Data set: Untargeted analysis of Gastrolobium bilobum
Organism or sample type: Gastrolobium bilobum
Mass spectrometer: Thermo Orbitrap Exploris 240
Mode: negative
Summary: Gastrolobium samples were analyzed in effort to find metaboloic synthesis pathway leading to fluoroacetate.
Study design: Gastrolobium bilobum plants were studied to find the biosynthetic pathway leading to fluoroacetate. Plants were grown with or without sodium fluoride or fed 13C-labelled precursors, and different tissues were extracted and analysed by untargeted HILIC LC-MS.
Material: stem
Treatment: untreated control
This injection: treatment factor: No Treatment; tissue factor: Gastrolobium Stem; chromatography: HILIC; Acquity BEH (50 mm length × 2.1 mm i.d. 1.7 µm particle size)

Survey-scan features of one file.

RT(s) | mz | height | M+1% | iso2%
12 | 329.1524 | 7.3e4 | - | -
12 | 327.2543 | 6.6e4 | - | -
12 | 199.0612 | 6.2e4 | - | -
12 | 203.1036 | 5.8e4 | - | -
12 | 464.1562 | 5.4e4 | - | -
12 | 217.0354 | 4.8e4 | - | -
12 | 219.0986 | 4.4e5 | - | -
12 | 99.0200 | 1.7e5 | - | -
12 | 420.2888 | 1.3e5 | - | -
12 | 254.1398 | 1.2e5 | - | -
12 | 407.1689 | 1.2e5 | - | -
12 | 233.1031 | 8.1e4 | - | -
12 | 327.1602 | 7.4e4 | - | -
12 | 394.1941 | 6.4e4 | - | -
12 | 287.0862 | 6.3e4 | - | -
12 | 165.0228 | 5.9e4 | - | -
12 | 478.2298 | 4.9e4 | - | -
12 | 466.1719 | 1.8e5 | - | -
12 | 241.1446 | 1.4e5 | - | -
12 | 483.1622 | 1.2e5 | - | -
12 | 407.2528 | 1.0e5 | - | -
12 | 231.0510 | 7.1e4 | - | -
12 | 485.1949 | 6.5e4 | - | -
12 | 229.1810 | 5.9e4 | - | -
12 | 345.2033 | 5.5e4 | - | -
12 | 209.0698 | 5.3e4 | - | -
12 | 313.2021 | 4.9e5 | 18 | -
12 | 453.2587 | 2.8e5 | 20 | -
12 | 395.2450 | 1.5e5 | - | -
12 | 458.2395 | 1.3e5 | - | -
12 | 270.1710 | 8.0e4 | - | -
12 | 439.1906 | 7.9e4 | - | -
12 | 333.1671 | 6.3e4 | - | -
12 | 427.3431 | 5.9e4 | - | -
12 | 171.0299 | 5.5e4 | - | -
12 | 500.0922 | 3.2e5 | 22 | 73
12 | 313.2386 | 3.2e5 | 19 | -
12 | 331.1876 | 3.1e5 | 17 | -
12 | 307.1952 | 2.4e5 | - | -
12 | 227.1289 | 2.0e5 | - | -
12 | 321.2106 | 1.5e5 | - | -
12 | 351.2324 | 1.5e5 | - | -
12 | 475.0714 | 1.4e5 | - | -
12 | 303.1562 | 1.2e5 | - | -
12 | 382.1849 | 1.1e5 | - | -
12 | 473.0733 | 1.0e5 | - | -
12 | 475.1975 | 9.9e4 | - | -
12 | 304.1688 | 9.5e4 | - | -
12 | 195.0662 | 8.7e4 | - | -
12 | 320.1462 | 8.6e4 | - | -
12 | 284.1139 | 7.9e4 | - | -
12 | 383.2423 | 7.4e4 | - | -
12 | 186.9199 | 6.0e4 | - | -
12 | 361.2231 | 5.7e4 | - | -
12 | 224.0562 | 4.5e4 | - | -
13 | 378.2502 | 5.6e5 | 18 | -
13 | 183.0047 | 3.3e5 | - | -
13 | 249.1496 | 2.6e5 | 18 | -
13 | 135.9710 | 1.6e5 | - | -
13 | 351.2198 | 1.1e5 | - | -
13 | 317.0303 | 1.0e5 | - | -
13 | 439.1539 | 7.4e4 | - | -
13 | 497.2527 | 7.3e4 | - | -
13 | 319.1877 | 7.3e4 | - | -
13 | 458.2721 | 7.3e4 | - | -
13 | 415.1790 | 7.1e4 | - | -
13 | 282.2076 | 6.8e4 | - | -
13 | 527.2670 | 6.0e4 | - | -
13 | 136.8917 | 5.7e4 | - | -
13 | 279.0946 | 3.2e5 | - | -
13 | 299.2228 | 3.1e5 | 21 | -
13 | 216.0989 | 2.5e5 | - | -
13 | 337.2054 | 2.5e5 | - | -
13 | 495.2568 | 1.9e5 | - | -
13 | 239.0560 | 1.3e5 | - | -
13 | 51.0315 | 1.1e5 | - | -
13 | 207.0776 | 9.3e4 | - | -
13 | 330.0918 | 8.7e4 | - | -
13 | 573.2722 | 7.5e4 | - | -
13 | 270.0733 | 4.9e4 | - | -
13 | 263.0157 | 4.5e5 | - | -
13 | 279.1636 | 3.6e5 | - | -
13 | 314.0132 | 1.8e5 | - | -
13 | 323.1897 | 1.4e5 | - | -
13 | 345.1321 | 1.0e5 | - | -
13 | 377.0697 | 8.0e4 | - | -
13 | 393.1967 | 7.9e4 | - | -
13 | 383.0193 | 5.4e4 | - | -
13 | 621.3456 | 5.2e4 | - | -
13 | 291.1600 | 4.8e4 | - | -
13 | 285.2072 | 5.3e5 | 14 | -
13 | 90.9997 | 3.1e5 | - | -
13 | 332.0221 | 2.1e5 | - | -
13 | 254.1762 | 2.1e5 | - | -
13 | 263.1653 | 1.8e5 | - | -
13 | 57.9757 | 1.7e5 | - | -
13 | 420.2355 | 1.2e5 | - | -
13 | 213.1132 | 1.1e5 | - | -
13 | 155.8742 | 9.0e4 | - | -
13 | 215.1653 | 8.0e4 | - | -
13 | 145.0619 | 6.3e4 | - | -
13 | 157.8719 | 6.3e4 | - | -
13 | 423.0742 | 5.4e4 | - | -
13 | 289.1083 | 4.8e4 | - | -
13 | 309.1741 | 4.4e5 | - | -
13 | 225.0170 | 3.7e5 | - | -
13 | 299.1864 | 2.6e5 | 21 | -
13 | 449.3233 | 1.5e5 | 28 | -
13 | 158.9249 | 7.9e4 | - | -
13 | 432.3333 | 6.7e4 | - | -
13 | 259.1915 | 5.4e4 | - | -
13 | 205.0719 | 4.5e4 | - | -
13 | 472.2487 | 3.0e5 | 25 | -
13 | 173.9262 | 2.3e5 | - | -
13 | 381.2314 | 1.4e5 | - | -
13 | 455.2590 | 1.3e5 | - | -
13 | 409.2527 | 9.2e4 | - | -
13 | 347.2440 | 8.9e4 | - | -
13 | 223.0976 | 5.7e4 | - | -
13 | 417.2608 | 5.3e4 | - | -
13 | 367.2162 | 7.5e4 | - | -
13 | 283.0611 | 7.5e4 | - | -
13 | 219.9500 | 6.6e4 | - | -
13 | 151.0401 | 5.0e4 | - | -
13 | 419.2230 | 4.5e4 | - | -
14 | 267.1603 | 4.6e5 | 13 | -
14 | 329.2335 | 4.0e5 | 20 | -
14 | 270.2075 | 3.0e5 | 18 | -
14 | 211.0612 | 2.2e5 | - | -
14 | 308.1212 | 1.9e5 | - | -
14 | 285.1706 | 1.1e5 | - | -
14 | 392.2292 | 8.4e4 | - | -
14 | 333.2033 | 7.0e4 | - | -
14 | 254.1398 | 6.9e4 | - | -
14 | 201.1496 | 1.3e5 | - | -
14 | 134.8946 | 1.3e5 | - | -
14 | 207.9187 | 9.8e4 | - | -
14 | 238.0721 | 9.5e4 | - | -
14 | 159.0663 | 6.6e4 | - | -
14 | 161.0245 | 6.4e4 | - | -
14 | 524.3049 | 5.7e4 | - | -
14 | 146.9660 | 5.6e5 | - | -
14 | 349.2095 | 2.7e5 | - | -
14 | 115.0149 | 2.3e5 | - | -
14 | 366.1996 | 2.2e5 | - | -
14 | 343.2130 | 1.8e5 | 23 | -
14 | 141.0921 | 1.8e5 | - | -
14 | 353.2003 | 1.5e5 | - | -
14 | 165.0190 | 1.1e5 | - | -
14 | 271.2280 | 9.8e4 | - | -
14 | 171.9469 | 6.9e4 | - | -
14 | 317.1720 | 6.4e4 | - | -
14 | 390.2134 | 5.9e4 | - | -
14 | 182.0095 | 5.5e4 | - | -
14 | 231.1239 | 5.3e4 | - | -
14 | 372.1661 | 5.2e4 | - | -
14 | 351.2152 | 5.1e4 | - | -
14 | 211.0976 | 5.7e5 | 15 | -
14 | 306.1196 | 4.8e5 | 14 | -
14 | 171.1027 | 2.2e5 | - | -
14 | 327.2178 | 1.9e5 | 23 | -
14 | 256.1919 | 1.9e5 | - | -
14 | 404.1929 | 1.6e5 | 27 | -
14 | 287.2227 | 1.5e5 | - | -
14 | 153.8686 | 8.1e4 | - | -
14 | 362.1717 | 7.9e4 | - | -
14 | 455.1903 | 7.8e4 | - | -
14 | 425.2580 | 7.5e4 | - | -
14 | 279.1007 | 6.3e4 | - | -
14 | 316.1402 | 6.2e4 | - | -
14 | 357.1168 | 5.7e4 | - | -
14 | 390.8705 | 5.2e4 | - | -
14 | 376.1976 | 4.6e4 | - | -
14 | 317.0673 | 4.5e4 | - | -
14 | 253.1445 | 5.7e5 | 14 | -
14 | 256.1554 | 3.8e5 | 11 | -
14 | 297.1344 | 1.8e5 | - | -
14 | 329.1608 | 1.1e5 | - | -
14 | 169.8340 | 1.1e5 | - | -
14 | 306.1561 | 7.5e4 | - | -
14 | 183.0662 | 7.0e4 | - | -
14 | 411.2421 | 6.3e4 | - | -
14 | 319.1511 | 5.4e4 | - | -
14 | 315.1814 | 1.8e5 | - | -
14 | 171.8316 | 7.7e4 | - | -
14 | 291.1238 | 7.6e4 | - | -
14 | 613.3051 | 6.4e4 | - | -
14 | 278.1531 | 6.0e5 | 17 | 38
14 | 342.1014 | 4.6e5 | 14 | -
14 | 336.9990 | 4.4e5 | - | -
14 | 129.0194 | 3.4e5 | - | -
14 | 310.1637 | 2.8e5 | - | -
14 | 388.1064 | 1.6e5 | - | -
14 | 397.2257 | 1.2e5 | - | -
14 | 240.1606 | 9.7e4 | - | -
14 | 251.1270 | 9.5e4 | - | -
14 | 356.1696 | 7.9e4 | - | -
14 | 361.0756 | 7.8e4 | - | -
14 | 371.1035 | 7.7e4 | - | -
14 | 213.0152 | 6.5e4 | - | -
